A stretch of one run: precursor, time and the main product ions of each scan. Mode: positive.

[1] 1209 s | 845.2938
478.321	71
504.406	100
505.417	34
588.529	29
760.839	62
774.770	39
784.695	100
785.679	54
786.785	34
827.846	27

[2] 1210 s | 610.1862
149.046	19
221.086	38
239.097	11
267.001	15
281.053	25
285.012	30
299.064	15
355.072	100
400.987	19
415.040	11

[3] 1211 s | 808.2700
163.061	5
184.075	4
237.081	100
238.081	52
239.077	74
240.078	14
241.074	5
264.271	4
311.100	5
313.096	6

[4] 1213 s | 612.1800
149.046	20
221.085	35
223.082	14
281.053	18
285.011	18
287.008	14
355.072	58
356.072	36
357.070	100
402.984	19

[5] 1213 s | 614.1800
149.046	26
221.086	28
223.082	30
283.050	24
287.008	34
355.072	21
356.073	24
357.070	100
358.070	41
359.068	56

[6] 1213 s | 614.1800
223.099	4
283.022	5
355.079	20
356.117	26
357.074	100
358.051	46
359.035	71
373.077	6
581.106	12
597.140	9

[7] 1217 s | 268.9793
100.869	1
107.863	1
111.114	2
201.985	1
251.970	2
254.953	2
261.974	2
268.982	100

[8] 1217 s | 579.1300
221.015	66
222.060	23
223.260	62
281.001	42
355.096	52
356.154	46
357.121	100
415.072	23
417.077	80
491.183	60

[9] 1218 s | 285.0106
125.077	14
137.179	16
220.210	14
224.276	72
225.221	72
227.207	24
243.183	11
257.234	10
267.215	94
269.081	100

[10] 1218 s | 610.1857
149.046	14
221.085	31
239.096	9
267.000	10
281.053	20
285.011	21
299.063	14
355.072	100
400.986	15
415.039	10

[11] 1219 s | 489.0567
147.065	6
149.046	17
159.933	4
214.238	5
286.225	4
308.689	3
377.221	4
400.986	100
418.998	32

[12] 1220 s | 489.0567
237.148	6
401.013	100
402.091	13
419.092	9
431.263	3
433.363	13
470.694	6
471.341	12
472.450	3
481.534	3

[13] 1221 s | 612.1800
149.046	20
221.085	36
223.082	15
281.053	20
285.011	19
287.008	15
355.072	64
356.072	40
357.069	100
402.985	19

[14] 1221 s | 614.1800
149.046	21
221.085	25
223.082	29
283.050	20
287.008	23
355.071	19
356.072	24
357.069	100
358.070	41
359.067	69

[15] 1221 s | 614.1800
223.072	7
283.004	5
355.034	17
356.096	24
357.114	100
358.090	45
359.071	58
373.117	6
581.139	11
597.178	6

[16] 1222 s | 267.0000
169.087	1
250.969	1
267.000	100

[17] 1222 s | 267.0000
167.147	31
169.155	78
195.240	19
203.171	15
207.166	35
209.194	32
221.227	18
225.266	30
249.112	100
250.189	23

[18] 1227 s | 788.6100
184.008	100
185.026	27
186.078	8
770.718	1
771.707	2
788.603	11

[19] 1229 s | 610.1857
149.046	14
221.085	30
239.096	9
267.000	11
281.053	19
285.011	20
299.063	13
355.071	100
400.986	15
415.039	9

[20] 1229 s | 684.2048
147.067	28
149.046	89
221.085	100
225.044	28
239.096	27
341.020	33
355.072	33
359.031	26
400.986	62
475.006	41

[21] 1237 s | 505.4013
405.372	4
445.298	8
446.488	5
447.234	13
461.313	4
470.323	6
487.371	30
488.354	17
497.073	29
505.394	100

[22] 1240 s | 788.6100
125.001	4
184.074	100
185.078	24
186.079	11

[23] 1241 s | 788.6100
184.097	100
185.049	26
186.045	9
729.648	4

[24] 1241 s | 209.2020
124.144	24
135.115	6
139.170	41
149.138	65
151.199	7
163.159	8
167.102	37
181.162	9
182.218	67
191.208	100

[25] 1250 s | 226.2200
86.102	95
100.118	100
127.143	6
141.179	51
166.079	93
167.201	89
169.134	11
184.234	11
208.174	24
209.212	15

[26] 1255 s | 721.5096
184.147	41
345.032	40
419.249	46
474.231	50
646.617	47
649.259	38
661.525	47
664.747	60
693.330	63
703.996	100

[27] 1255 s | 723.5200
591.292	3
599.643	21
607.438	4
608.468	8
637.918	3
663.448	46
664.536	100
665.520	4
705.487	36
706.603	27

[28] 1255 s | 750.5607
125.000	2
184.074	100
185.078	27
186.079	10
375.242	1
495.266	2
551.338	2
607.391	1
626.527	1
739.717	1

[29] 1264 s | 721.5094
184.208	100
269.165	18
459.173	24
479.535	21
517.555	18
521.386	30
633.420	19
659.213	22
662.340	24
663.510	19

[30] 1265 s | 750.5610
146.981	2
184.074	100
185.078	17
186.078	5
188.009	2
253.239	2
284.267	2
471.755	2
686.798	2
712.265	2

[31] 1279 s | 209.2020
124.159	6
139.137	13
149.028	18
152.168	14
153.155	6
166.214	3
167.096	15
182.201	21
191.081	33
209.206	100

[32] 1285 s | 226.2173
100.130	100
123.145	17
141.146	53
150.129	27
155.159	5
165.198	5
166.093	79
167.173	90
184.158	13
208.229	22

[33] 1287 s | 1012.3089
149.045	32
221.085	15
237.080	95
267.000	36
281.053	49
285.011	51
299.063	41
341.019	68
355.071	100
359.030	51

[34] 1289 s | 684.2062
149.046	27
221.086	45
225.044	26
281.053	18
285.011	18
341.020	100
355.072	66
359.031	70
400.987	16
429.091	38

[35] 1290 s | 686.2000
149.046	54
221.086	72
341.019	100
342.020	63
343.017	97
355.072	61
357.069	65
359.030	70
361.028	67
431.089	50

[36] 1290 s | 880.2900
163.061	5
207.070	2
223.065	4
225.056	1
237.081	100
238.081	24
239.077	22
311.100	6
312.101	3
313.097	2

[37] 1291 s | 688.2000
149.046	49
221.085	49
341.020	37
342.020	49
343.017	100
344.018	44
345.015	41
357.070	64
361.028	80
431.089	35

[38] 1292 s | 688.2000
343.015	15
356.083	8
357.099	24
358.075	10
359.106	10
429.089	14
430.158	26
431.097	100
432.090	53
433.103	83

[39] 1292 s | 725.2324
311.326	53
386.326	12
544.497	10
545.597	9
665.345	9
681.470	100
682.482	80
706.471	20
707.436	18
717.015	17

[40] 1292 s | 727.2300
311.257	32
365.184	27
499.435	36
524.428	26
579.478	25
591.583	20
669.537	21
683.605	43
691.054	20
710.699	100

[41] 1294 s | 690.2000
223.082	52
343.017	90
344.017	76
345.015	100
357.070	63
358.070	46
359.066	62
361.029	65
362.028	55
363.026	65

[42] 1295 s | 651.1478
221.192	49
295.284	53
354.908	72
429.406	47
475.163	43
489.118	77
591.306	38
615.331	46
632.663	42
633.421	100

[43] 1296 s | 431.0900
147.066	10
149.046	34
151.042	15
326.985	10
341.019	19
342.020	14
343.017	100
359.030	12
360.030	10
361.028	68

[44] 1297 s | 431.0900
311.289	1
320.974	2
340.996	15
342.008	15
343.023	100
359.070	2
360.187	2
360.982	11
413.263	2

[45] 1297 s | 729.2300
133.920	5
292.303	9
320.271	4
339.291	100
340.294	29
390.271	10
679.768	5

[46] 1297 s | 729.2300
339.313	18
340.288	5
390.300	100
391.322	29
392.431	4
393.462	2
588.710	3
710.783	14
711.749	15
712.702	5

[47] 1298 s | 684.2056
149.046	27
221.085	46
225.044	25
281.053	19
285.011	17
341.020	100
355.072	66
359.030	72
400.987	16
429.091	39

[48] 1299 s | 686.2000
149.045	53
221.085	64
341.019	94
342.020	48
343.017	100
355.072	61
357.069	72
359.030	70
361.028	73
431.089	51

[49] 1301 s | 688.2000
149.046	36
221.086	41
223.082	36
342.019	39
343.017	100
344.017	45
345.016	42
357.069	66
361.028	70
431.091	36

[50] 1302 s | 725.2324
120.967	5
146.983	100
229.952	3
419.478	4
441.246	4
578.398	3
579.537	40
585.277	3
601.519	36
681.492	4

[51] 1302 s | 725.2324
364.240	2
579.653	12
601.537	100
640.266	2
666.599	2
681.575	5
682.548	2
707.636	8
708.455	3
717.251	5

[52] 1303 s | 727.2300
580.550	8
581.625	5
601.612	7
602.554	100
603.497	22
667.347	6
683.631	8
684.534	7
709.691	7
710.646	16

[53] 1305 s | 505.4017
184.075	68
206.173	55
224.232	55
321.387	59
447.288	100
464.350	69

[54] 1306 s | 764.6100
184.037	100
185.061	23
186.078	7

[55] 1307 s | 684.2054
149.046	27
221.086	44
225.044	26
281.053	18
285.011	18
341.020	100
355.072	66
359.031	68
400.987	15
429.091	37

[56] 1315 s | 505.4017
151.804	31
163.017	41
251.721	31
378.881	33
407.377	35
445.271	43
446.278	97
447.289	100
453.984	30
465.224	39

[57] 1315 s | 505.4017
342.968	8
364.371	8
407.460	9
445.388	21
447.335	77
475.130	11
476.175	15
487.385	86
488.325	27
497.099	100

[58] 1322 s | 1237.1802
1101.108	26
1115.070	15
1130.989	5
1188.099	6
1189.073	100
1203.045	65
1204.187	7
1205.075	29
1220.465	4
1221.105	21

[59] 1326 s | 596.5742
111.954	45
133.087	100
163.112	64
174.840	50
229.059	55
326.039	46
326.051	45

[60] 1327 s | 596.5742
467.406	13
522.703	12
523.541	32
535.650	15
536.365	17
538.479	26
560.309	12
577.478	14
578.546	45
579.498	100

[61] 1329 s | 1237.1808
1100.202	20
1114.083	24
1129.230	11
1130.142	58
1188.124	100
1202.093	46
1203.520	6
1204.264	23
1219.169	11
1220.133	68

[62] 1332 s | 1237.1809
1102.159	18
1115.399	7
1116.188	23
1131.334	21
1132.216	56
1190.102	100
1204.120	50
1206.151	20
1221.503	14
1222.230	51

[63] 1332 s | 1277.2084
711.379	39
1042.197	40
1177.156	74
1177.823	46
1190.238	100
1204.466	47
1217.760	93
1237.953	41
1260.040	41
1260.959	67

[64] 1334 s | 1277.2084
1002.619	47
1053.496	60
1115.182	62
1135.783	37
1191.927	100
1203.410	51
1214.741	30
1217.216	74
1219.431	33
1241.924	33

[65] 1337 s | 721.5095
184.075	100
208.129	32
244.207	33
449.169	30
590.078	36
626.969	31
639.341	30

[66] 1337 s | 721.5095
535.372	24
636.277	31
661.338	100
662.445	20
663.386	67
685.524	25
695.655	16
702.974	30
703.684	66
704.458	23

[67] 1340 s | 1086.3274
429.254	6
597.175	5
808.903	4
966.139	11
1026.204	4
1041.781	5
1054.052	75
1068.914	8
1070.093	100
1078.880	4

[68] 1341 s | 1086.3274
900.500	4
965.128	10
998.105	4
1023.466	4
1026.745	4
1050.922	4
1053.130	100
1067.678	8
1069.025	96
1070.154	5

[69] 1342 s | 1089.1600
701.510	3
902.642	6
968.138	4
1029.619	3
1045.267	3
1055.180	4
1056.190	52
1070.568	3
1071.477	17
1072.148	100

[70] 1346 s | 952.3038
237.101	13
311.105	2
355.060	1
371.180	1
607.209	3
681.203	4
902.442	11
903.318	100

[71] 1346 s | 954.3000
163.061	4
207.069	3
223.065	5
237.080	100
238.081	24
239.077	17
281.052	1
311.100	6
312.100	2
313.097	2

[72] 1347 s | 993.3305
147.066	23
149.046	78
184.074	28
221.085	60
400.986	28
460.954	33
534.972	28
594.940	40
654.907	24
728.927	100

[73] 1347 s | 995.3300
773.232	2
819.068	4
832.139	5
833.082	21
904.472	3
905.197	5
906.232	14
907.120	100
907.840	2
936.701	3

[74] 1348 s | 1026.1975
149.046	68
221.085	47
281.052	20
400.986	26
460.954	30
534.972	34
594.940	50
654.906	29
728.926	100
742.978	26

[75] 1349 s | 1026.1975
772.644	2
831.106	1
905.051	14
919.165	1
993.056	100
993.801	3
1009.087	27
1009.760	1

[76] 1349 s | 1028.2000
147.066	26
149.046	94
221.085	58
594.940	26
596.938	36
656.905	24
728.927	27
729.927	39
730.924	100
744.977	24

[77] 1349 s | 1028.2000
833.201	1
906.336	5
907.177	13
921.278	1
994.404	25
995.236	100
1009.684	2
1011.061	34
1011.970	1

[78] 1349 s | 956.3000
163.061	4
223.065	6
225.061	3
237.080	100
238.081	43
239.077	50
240.079	8
241.073	3
311.100	3
313.095	4

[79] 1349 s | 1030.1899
147.066	26
149.045	100
221.085	47
402.984	20
536.970	24
596.938	38
597.938	22
730.926	56
731.925	54
732.924	74

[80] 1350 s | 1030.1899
907.245	2
908.225	5
909.205	12
923.224	1
996.297	41
997.245	100
997.932	2
1012.222	13
1013.243	31
1014.037	1

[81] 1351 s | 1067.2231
785.504	59
786.642	52
798.593	49
807.823	59
945.856	32
979.807	64
983.523	100
1011.917	52
1022.903	40
1049.914	50

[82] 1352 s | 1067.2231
400.255	28
759.476	45
785.564	100
813.549	33
969.197	28
982.517	82
985.318	28
1007.446	41
1008.409	45
1049.478	64

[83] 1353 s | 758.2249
149.046	57
221.085	48
225.044	27
281.053	100
299.063	67
341.020	72
355.072	47
359.031	51
415.039	56
429.091	18

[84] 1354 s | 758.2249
221.059	4
281.051	86
298.984	17
341.038	12
355.072	14
415.042	6
429.087	59
502.442	7
503.100	100
741.048	6

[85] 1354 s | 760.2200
149.046	82
221.085	57
225.044	34
281.053	100
282.053	43
299.063	65
341.019	59
342.020	37
355.072	37
359.030	44

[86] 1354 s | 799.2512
184.072	100
547.535	19
563.513	12
714.172	10
738.716	11
739.731	38
740.718	19
754.703	8
780.831	16
781.859	22

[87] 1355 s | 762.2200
149.046	100
221.086	59
281.053	91
282.053	63
283.050	74
299.063	54
301.061	48
342.020	46
343.017	63
417.037	46

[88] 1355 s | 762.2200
281.134	75
282.122	53
283.073	73
430.171	32
431.143	59
432.134	40
504.219	48
505.195	100
506.159	97
507.133	57

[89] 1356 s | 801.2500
184.130	100
253.201	20
563.453	22
565.420	22
674.493	24
679.397	73
727.523	51
731.959	26
765.535	84
785.073	21

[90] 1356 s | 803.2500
184.042	24
414.407	7
491.345	4
661.501	13
662.574	7
679.698	13
680.790	7
759.609	100
760.596	58
785.328	7

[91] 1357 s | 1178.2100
952.970	6
1040.553	13
1041.211	44
1055.258	7
1128.474	21
1129.186	85
1142.380	8
1143.242	100
1145.102	24
1161.130	22

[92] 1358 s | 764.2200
149.046	70
151.042	56
283.050	100
284.050	50
301.061	64
343.017	53
344.017	46
345.016	51
361.027	40
419.035	52

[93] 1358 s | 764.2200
283.048	62
284.095	41
285.034	38
432.161	36
433.124	40
505.192	29
506.174	34
507.124	100
508.180	42
509.146	49

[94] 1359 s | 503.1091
147.066	28
149.046	100
221.085	25
281.052	94
299.063	59
326.967	33
341.019	24
344.978	40
359.030	13
415.039	51

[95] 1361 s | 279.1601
149.024	100
279.157	5

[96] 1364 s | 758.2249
149.046	58
221.085	44
225.044	28
281.053	100
299.063	67
341.019	69
355.072	43
359.030	48
415.039	54
429.091	17

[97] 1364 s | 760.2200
149.046	84
221.085	58
281.053	100
282.053	41
283.050	39
299.063	60
341.019	55
343.017	37
355.072	38
417.037	38

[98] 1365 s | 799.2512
125.000	7
184.074	100
198.105	3
211.752	3
293.032	4
312.205	4
324.962	3
435.128	3
572.640	4
640.876	5

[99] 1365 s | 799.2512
184.034	100
547.451	9
658.724	5
738.884	4
739.600	22
740.718	4
766.854	2
768.480	2
780.822	4
781.755	29

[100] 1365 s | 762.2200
281.048	65
282.041	46
283.082	100
431.102	72
432.189	31
433.120	34
504.155	36
505.162	98
506.181	98
507.113	84

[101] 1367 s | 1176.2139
509.235	19
1040.150	24
1054.358	8
1070.270	12
1127.657	8
1128.283	35
1142.156	40
1143.484	8
1144.353	17
1160.085	100

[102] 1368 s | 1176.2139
1039.111	19
1053.192	9
1068.906	15
1115.830	10
1127.157	54
1140.565	10
1141.229	30
1143.325	26
1157.868	18
1159.116	100

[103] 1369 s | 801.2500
184.046	100
185.115	9
489.078	2
547.322	3
548.462	7
741.278	10
743.213	4
758.734	4
782.693	13
783.820	14

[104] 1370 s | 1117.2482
793.811	40
907.375	41
995.286	30
1011.448	31
1069.304	100
1075.077	43
1081.413	45
1085.301	57
1100.079	52
1101.287	96

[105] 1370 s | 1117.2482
630.677	24
980.286	18
994.356	72
1010.300	21
1029.167	20
1068.323	100
1075.167	21
1082.437	24
1084.323	18
1100.327	70

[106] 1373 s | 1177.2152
395.155	14
850.666	17
880.716	12
967.428	14
1105.633	13
1118.782	29
1130.343	40
1144.354	20
1160.836	19
1162.023	100

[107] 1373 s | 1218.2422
573.229	63
574.346	87
593.392	100
873.523	38
1053.168	35
1071.762	29
1134.018	29
1159.156	36
1201.555	29
1218.249	31

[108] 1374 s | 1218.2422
573.246	100
574.438	24
777.541	12
923.839	20
934.040	19
1031.023	11
1068.469	25
1159.677	12
1182.832	16
1200.997	19

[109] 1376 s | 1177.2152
537.467	44
792.711	45
819.206	72
1010.826	84
1041.066	78
1092.850	45
1122.026	52
1134.439	100
1142.751	52
1148.045	58

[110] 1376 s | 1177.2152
597.623	17
647.494	27
1040.432	14
1090.379	30
1096.965	17
1117.251	16
1119.929	13
1120.713	21
1147.111	28
1159.523	100

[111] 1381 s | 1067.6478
787.335	14
843.398	72
899.461	91
955.523	100
1011.588	20
1067.661	1

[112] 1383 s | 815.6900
184.031	100
185.040	25
186.063	8
796.646	4
797.792	26
798.730	1

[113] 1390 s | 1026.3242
237.112	11
311.138	2
355.119	1
607.181	2
681.237	3
755.239	6
976.484	17
977.347	100

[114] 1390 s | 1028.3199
149.046	2
163.061	4
207.070	4
223.065	7
225.046	2
237.081	100
238.081	26
239.078	17
311.100	6
312.101	2

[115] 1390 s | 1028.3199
237.109	10
238.105	3
311.133	2
683.314	2
756.291	2
757.363	4
965.335	2
977.934	22
978.672	68
979.359	100

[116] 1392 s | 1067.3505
759.532	15
784.544	19
787.485	26
812.594	4
956.593	27
965.521	4
1008.631	5
1011.751	19
1012.662	100
1049.783	5

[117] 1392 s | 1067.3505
719.614	1
865.259	1
917.675	1
955.692	11
982.200	4
1011.679	100
1035.809	2
1040.106	2
1049.110	3
1049.875	2

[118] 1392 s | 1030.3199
163.061	4
207.070	4
223.065	8
237.081	100
238.081	42
239.077	39
240.079	6
311.100	6
312.102	3
313.097	3

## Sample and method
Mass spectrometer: LTQ Velos ETD
Method: LC-MS/MS lipidomics, positive mode
Run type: pooled QC
Study: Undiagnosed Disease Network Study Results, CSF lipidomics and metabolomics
